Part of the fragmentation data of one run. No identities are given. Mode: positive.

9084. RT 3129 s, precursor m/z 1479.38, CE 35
865.596:633 875.488:421 878.904:106 1005.306:266 1032.855:88 1111.359:187 1152.979:228 1164.990:258 1217.274:653 1266.025:220 1412.058:999 1417.750:115 1422.377:541 1438.786:372 1461.895:231

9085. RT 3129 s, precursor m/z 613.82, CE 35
280.923:354 361.090:431 448.465:155 451.538:369 466.700:430 483.140:275 507.674:76 541.283:306 568.295:332 569.276:999 578.043:303 584.472:435 586.120:183 590.476:228

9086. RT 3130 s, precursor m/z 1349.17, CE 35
710.177:505 759.393:393 1162.621:468 1273.804:428 1289.956:195 1295.811:646 1306.833:426 1314.908:156 1318.052:97 1334.045:999

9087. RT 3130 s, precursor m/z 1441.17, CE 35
507.951:168 579.612:133 685.047:377 999.369:73 1027.517:334 1151.566:245 1199.351:274 1247.811:326 1255.740:999 1266.355:341 1282.055:275 1325.824:390 1376.066:546 1382.516:892 1391.223:140 1391.856:146 1418.611:634

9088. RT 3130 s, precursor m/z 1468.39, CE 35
738.724:128 743.249:436 1144.644:198 1149.549:608 1321.846:175 1381.163:999 1388.537:648 1400.831:206 1403.994:276 1450.554:74

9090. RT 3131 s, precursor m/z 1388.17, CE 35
711.655:165 1048.642:183 1099.776:290 1135.591:129 1174.873:151 1240.644:82 1302.089:999 1349.996:82 1360.244:124

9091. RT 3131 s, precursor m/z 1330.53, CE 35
547.474:158 553.349:86 1019.569:311 1022.407:262 1040.127:311 1093.741:152 1146.373:331 1191.123:86 1196.690:493 1202.831:103 1224.045:238 1232.210:399 1244.275:694 1246.345:319 1249.513:252 1260.687:499 1269.749:221 1271.771:234 1274.950:396 1280.443:444 1281.384:253 1284.541:588 1285.514:205 1293.016:265 1296.041:99 1297.391:130 1298.638:138 1301.057:162 1302.385:140 1305.240:321 1308.948:195 1311.934:999 1312.631:566 1314.685:152 1317.604:199 1318.474:354

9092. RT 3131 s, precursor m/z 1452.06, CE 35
526.330:329 559.781:230 647.309:967 823.287:579 834.498:986 841.680:418 946.877:236 1093.497:200 1207.636:495 1377.756:165 1407.879:562 1416.002:999

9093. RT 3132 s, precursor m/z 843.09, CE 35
520.470:53 522.731:67 632.233:51 656.405:176 678.287:49 697.699:209 727.602:112 729.394:130 767.550:137 800.094:134 814.099:999 814.705:75 815.665:61 828.587:93

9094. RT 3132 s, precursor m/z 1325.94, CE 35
597.308:145 692.585:196 864.530:430 891.287:422 953.597:141 1083.743:117 1263.355:162 1281.637:999 1308.074:276

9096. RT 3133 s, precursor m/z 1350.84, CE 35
482.435:408 534.944:573 603.124:688 746.157:430 1290.092:999

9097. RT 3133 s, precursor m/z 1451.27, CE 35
638.547:75 1130.248:130 1195.081:197 1208.862:369 1297.223:390 1396.411:206 1429.351:999 1433.093:163

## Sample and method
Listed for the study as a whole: food metagenome, blank sample
Acquired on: LTQ-FT (Thermo Fisher Scientific)
Sample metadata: food: Bread; organism: food metagenome
Study: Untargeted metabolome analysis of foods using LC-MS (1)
